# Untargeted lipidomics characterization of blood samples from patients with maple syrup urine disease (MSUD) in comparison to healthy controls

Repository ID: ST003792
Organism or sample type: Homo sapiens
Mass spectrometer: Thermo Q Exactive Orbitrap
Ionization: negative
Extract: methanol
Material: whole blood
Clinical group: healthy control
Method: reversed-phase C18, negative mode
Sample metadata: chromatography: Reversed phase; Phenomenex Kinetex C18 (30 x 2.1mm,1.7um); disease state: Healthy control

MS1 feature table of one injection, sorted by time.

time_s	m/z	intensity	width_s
234	223.0198	9.8e4	9
234	239.0959	9.7e4	83
234	227.0923	7.9e4	20
234	259.1187	7.7e4	12
234	273.1347	7.7e4	12
234	221.0815	7.5e4	25
234	243.1237	7.4e4	12
234	211.9288	7.3e4	10
234	229.1443	7.2e4	10
234	176.9802	7.1e4	35
234	383.3171	6.8e4	64
234	217.1077	6.8e4	8
234	271.1188	6.6e4	14
234	166.8343	6.6e4	9
234	166.0864	6.4e4	24
234	157.0496	6.3e4	12
234	221.1213	6.3e4	54
234	143.0338	6.3e4	8
234	229.1079	6.3e4	10
234	277.1845	6.3e4	65
234	169.0861	6.1e4	22
234	225.1131	5.8e4	9
234	903.7663	5.8e4	3
234	257.1393	5.7e4	12
234	215.1284	5.5e4	12
234	243.1600	5.5e4	10
234	145.0858	5.5e4	12
234	281.1244	5.1e4	10
234	183.0655	5.1e4	12
234	261.0670	5.0e4	7
234	301.1296	4.9e4	13
234	275.0546	4.9e4	8
234	202.9868	4.8e4	8
234	173.1174	4.8e4	16
234	203.0918	4.7e4	9
234	255.2218	4.6e4	62
234	226.1446	4.5e4	29
234	261.1344	4.4e4	11
234	178.9774	4.4e4	7
234	229.0715	4.3e4	13
234	375.1664	4.2e4	10
234	329.1605	4.2e4	25
234	283.0288	4.1e4	10
234	268.1558	4.1e4	14
234	137.0262	4.1e4	10
234	303.1089	4.1e4	12
234	245.1394	4.0e4	10
234	275.1502	3.9e4	8
234	285.1346	3.9e4	25
234	289.1293	3.8e4	23
234	261.0981	3.8e4	21
234	299.1867	3.8e4	10
234	231.1235	3.7e4	9
234	331.1764	3.7e4	18
234	141.0520	3.7e4	7
234	197.0813	3.5e4	6
234	582.9804	3.5e4	8
234	189.0761	3.5e4	6
234	255.0876	3.5e4	21
234	347.1351	3.5e4	11
234	403.1970	3.4e4	27
234	247.0136	3.4e4	9
234	219.0870	3.4e4	11
234	187.0092	3.3e4	5
234	317.1608	3.3e4	46
234	317.1244	3.2e4	36
234	275.1141	3.0e4	9
234	930.7766	3.0e4	8
234	128.0340	2.9e4	6
234	299.0066	2.8e4	5
234	197.1176	2.8e4	5
234	387.2030	2.8e4	9
234	215.1648	2.8e4	6
234	285.1710	2.7e4	5
234	253.1446	2.6e4	5
234	459.2259	2.6e4	9
234	298.2471	2.6e4	6
234	189.0397	2.2e4	4
235	867.7225	2.7e5	3
235	315.1814	7.2e4	14
235	257.1759	6.5e4	18
235	343.2122	5.8e4	14
235	453.3953	5.3e4	62
235	213.1128	4.2e4	15
235	283.1376	4.1e4	49
235	168.8311	3.9e4	6
235	271.1917	3.5e4	13
235	419.1515	3.5e4	10
235	355.2858	3.4e4	60
235	649.0103	3.0e4	8
235	443.3018	2.8e4	41
235	922.7584	1.8e5	3
235	946.7719	1.6e5	3
235	425.3641	9.8e4	69
235	1183.9517	9.5e4	3
235	972.8966	9.4e4	4
235	946.8801	9.1e4	3
235	1169.9347	7.6e4	6
235	1197.9660	6.8e4	6
235	443.2424	6.4e4	14
235	331.1403	4.3e4	24
235	295.1373	4.1e4	61
235	327.2545	4.0e4	27
235	321.2107	3.7e4	61
235	359.1716	3.4e4	30
235	341.2232	3.0e4	8
235	398.3359	2.9e4	56
235	203.0554	2.4e4	5
235	587.3407	2.2e4	5
236	207.0116	1.3e5	60
236	737.5385	6.9e4	14
236	407.2658	5.9e4	14
236	194.0486	4.8e4	58
236	1209.9661	4.7e4	4
236	860.7055	3.8e4	5
236	212.9271	3.7e4	30
236	283.2480	3.5e4	62
236	312.2990	2.6e4	37
236	357.1557	2.3e4	5
237	307.1945	6.5e4	71
237	907.7533	4.7e4	3
237	876.6813	4.6e4	15
237	290.9690	4.4e4	16
237	279.1639	4.4e4	61
237	447.1346	4.0e4	59
237	397.2448	3.7e4	14
237	441.2530	3.5e4	45
237	299.1139	3.1e4	9
237	413.2216	2.4e4	5
237	293.1796	1.9e5	64
237	189.8607	9.4e4	14
237	309.1535	8.1e4	65
237	381.3741	5.9e4	59
237	255.2190	5.4e4	66
237	132.8666	4.6e4	11
237	351.2210	4.4e4	24
237	313.1916	4.1e4	18
237	147.7898	4.0e4	61
237	167.8333	4.0e4	8
237	392.3085	3.5e4	41
237	143.8673	3.2e4	11
237	193.8534	3.1e4	6
237	379.2528	3.0e4	3
237	404.2672	2.8e4	43
237	338.2399	2.8e4	51
237	367.2149	2.7e4	51
237	309.1745	1.3e5	65
237	183.0118	1.1e5	64
237	323.1689	9.4e4	64
237	337.1847	8.0e4	59
237	417.2114	7.7e4	58
237	210.9309	7.1e4	32
237	328.1839	5.5e4	61
237	255.2469	4.4e4	46
237	821.5691	4.2e4	13
237	974.9108	4.1e4	4
237	473.2185	4.1e4	64
237	377.0859	4.1e4	14
237	161.9126	3.8e4	42
237	162.0616	3.6e4	60
237	1186.9716	3.4e4	2
237	136.0573	3.0e4	58
237	227.0147	2.9e4	49
237	203.9995	2.9e4	34
237	788.5458	2.8e4	9
237	200.1731	2.5e4	27
238	945.8127	1.4e5	2
238	948.7873	1.3e5	3
238	792.5329	6.1e4	15
238	1211.9831	3.7e4	2
238	1199.9777	3.6e4	3
238	764.5577	3.5e4	13
238	819.5509	3.3e4	31
238	700.5291	2.8e4	5
238	722.5134	2.7e4	8
238	191.8575	6.1e4	13
238	403.3250	3.6e4	20
238	481.3022	3.0e4	29
238	1225.9977	2.7e4	2
239	820.5611	4.3e4	20
239	283.2805	2.8e4	12
239	283.1554	2.0e4	3
239	182.9292	7.5e4	11
239	216.8800	6.7e4	47
239	399.1556	2.2e4	5
239	625.3998	1.9e4	4
240	555.2204	2.8e4	9
240	446.1704	2.0e4	3
240	397.3326	8.9e4	71
240	267.1439	3.4e4	46
240	218.8761	3.2e4	46
240	874.6662	2.8e4	24
240	674.2196	2.8e4	39
240	426.3676	2.7e4	47
240	619.4835	2.6e4	27
240	298.2473	2.1e4	7
240	259.1553	1.9e4	13
241	391.3158	1.1e5	50
241	549.4220	3.3e4	7
241	409.1464	2.3e4	5
242	606.4488	4.8e4	23
242	691.5199	3.0e4	26
242	373.1870	2.2e4	4
242	283.2802	2.5e4	6
242	843.6599	2.3e4	10
242	539.3259	2.1e4	5
242	462.3508	1.9e4	6
242	361.2784	3.5e4	30
242	197.0813	2.0e4	47
242	255.2508	1.5e4	3
243	136.8904	1.0e5	25
243	445.3692	8.6e4	5
243	515.3899	2.0e4	34
243	435.2027	1.8e4	6
243	740.5244	1.7e4	3
243	763.5898	2.7e4	14
243	215.1649	2.4e4	11
243	258.9007	1.9e4	8
243	653.5000	1.8e4	3
244	295.2070	4.2e4	39
244	439.1254	3.7e4	23
244	665.3560	3.1e4	58
244	283.2283	2.1e4	4
244	220.9957	2.0e4	4
244	165.0183	1.9e4	2
244	391.3062	1.3e5	54
244	389.3361	2.2e4	7
244	153.8675	2.1e4	6
244	471.3331	1.9e4	6
244	709.4295	1.7e4	4
245	821.6319	2.1e4	5
245	185.1111	2.4e4	18
245	413.2218	2.0e4	6
245	394.1750	2.0e4	13
245	179.0737	1.8e4	3
245	271.1553	1.8e4	7
246	699.4769	4.9e4	59
246	954.8611	2.6e4	5
246	194.9550	2.2e4	16
246	313.1298	2.1e4	5
246	219.0871	2.0e4	15
246	224.0276	2.0e4	4
246	283.1191	2.0e4	9
246	497.1678	1.1e5	66
246	650.1397	3.7e4	36
246	679.5501	3.0e4	28
246	788.5457	2.6e4	11
246	339.1791	2.4e4	49
246	659.3430	2.4e4	7
246	582.9808	2.0e4	6
247	585.5288	1.1e5	28
247	536.4068	3.5e4	28
247	549.4245	2.9e4	12
247	233.1030	2.0e4	3
247	429.2860	2.5e4	18
247	595.3763	2.4e4	20
247	399.1171	2.2e4	2
247	709.5630	1.9e4	6
247	445.2412	1.9e4	2
248	237.0816	1.9e4	3
249	367.2618	4.7e4	30
249	425.1101	4.9e4	25
249	214.1526	1.8e4	8
250	315.2543	2.0e4	13
250	439.3795	5.3e4	67
250	258.9007	2.2e4	1
250	370.3048	2.1e4	4
250	298.2473	1.9e4	2
250	379.2530	1.8e4	3
250	653.5364	1.7e4	5
250	198.1130	1.6e4	8
250	159.9746	1.6e5	70
250	236.0783	1.6e5	79
250	403.2643	9.5e4	47
250	156.9800	7.6e4	71
250	417.3407	4.3e4	44
250	135.8936	4.2e4	24
250	681.5313	3.2e4	44
250	759.5000	3.0e4	41
250	239.1289	2.7e4	45
250	561.4377	2.6e4	21
250	953.8586	2.5e4	15
250	225.1858	2.3e4	9
250	135.0439	2.1e4	4
250	288.9956	2.0e4	6
251	613.5605	8.0e4	26
251	461.3329	4.6e4	42
251	211.9462	4.5e4	44
251	283.2802	2.6e4	5
251	310.1778	2.3e4	22
251	199.0065	2.0e4	3
251	193.8535	1.9e4	12
251	247.1187	1.8e4	7
251	271.1918	1.7e4	2
251	366.1655	1.6e4	5
251	411.0943	5.7e4	26
251	353.2169	5.1e4	62
251	495.3040	3.5e4	48
251	642.5758	3.0e4	31
251	418.9745	2.7e4	9
251	399.1172	2.7e4	32
251	239.1586	2.3e4	22
251	339.2198	2.3e4	29
251	389.3361	2.2e4	11
251	778.5764	2.2e4	5
251	220.9957	2.1e4	4
251	179.0737	2.0e4	7
251	153.8675	2.0e4	11
251	143.8673	1.9e4	7
251	283.1554	1.8e4	3
251	313.1298	1.8e4	7
251	539.3261	1.6e4	4
251	300.1529	1.5e4	4
252	520.3516	4.0e4	45
252	677.5515	3.7e4	28
252	738.5411	1.9e4	7
252	271.1554	1.8e4	2
252	555.2205	1.8e4	6
253	290.9690	2.3e4	3
253	428.8740	2.1e4	4
253	387.2031	2.0e4	4
253	586.5321	5.1e4	25
254	239.2016	2.1e4	15
254	483.1520	2.0e4	7
254	459.2258	1.9e4	25
254	655.5521	1.8e4	6
254	397.2449	2.0e4	6
254	172.1415	1.6e4	3
255	199.0065	2.1e4	11
255	557.3336	1.9e4	4
255	954.8614	1.8e4	4
255	288.9958	1.6e4	3
255	209.9486	2.6e5	44
255	365.2663	1.6e5	67
255	509.3621	1.2e5	46
255	200.8583	5.3e4	27
255	700.4815	4.0e4	8
255	500.9777	3.9e4	24
255	717.6144	3.2e4	24
255	729.6264	2.7e4	18
255	637.3607	2.7e4	41
255	651.3763	2.6e4	40
255	214.1526	1.8e4	10
255	304.2368	1.8e4	4
255	248.0801	1.7e4	3
255	167.8335	1.6e4	2
255	298.2471	1.6e4	4
255	339.1830	1.9e4	3
255	787.6729	1.7e4	5
256	259.1552	2.1e4	14
256	341.2232	2.0e4	5
256	373.1871	1.7e4	4
256	511.3586	5.2e4	54
256	709.4291	2.4e4	9
257	342.1996	4.1e4	58
257	283.1190	1.8e4	11
257	343.1402	1.7e4	5
258	811.5334	2.7e4	14
258	283.2805	2.3e4	5
258	469.1579	1.8e4	4
258	599.3804	1.5e4	3
258	359.0568	3.1e4	47
258	384.0786	2.3e4	2
258	297.1707	2.0e4	20
258	519.3904	3.4e4	24
258	384.1468	2.5e4	38
258	290.9690	1.8e4	6
258	243.9530	1.8e4	13
259	166.9927	1.7e5	97
259	341.1742	3.2e4	28
259	475.3822	2.3e4	8
259	179.0737	2.2e4	7
259	238.0740	1.9e4	5
259	428.8739	1.8e4	24
259	313.1297	1.7e4	3
259	485.0036	8.7e4	23
259	168.9884	8.2e4	77
259	320.9973	5.4e4	30
259	160.9729	5.3e4	35
259	731.0133	2.2e4	4
259	200.0922	2.1e4	7
259	728.5601	2.0e4	3
259	555.2205	1.9e4	12
259	247.1187	1.9e4	5
259	128.0340	1.9e4	18
259	403.0005	8.2e4	26
259	842.5915	3.3e4	3
259	623.5739	3.2e4	45
259	418.9744	3.1e4	27
259	132.8666	2.8e4	35
259	535.3590	2.4e4	42
259	299.1868	2.1e4	13
259	389.1820	2.0e4	27
260	510.3646	5.1e4	55
260	582.9808	3.5e4	34
260	595.5426	3.2e4	38
260	789.6136	2.9e4	6
260	311.1840	2.9e4	55
260	820.6028	2.5e4	2
260	792.5760	2.5e4	10
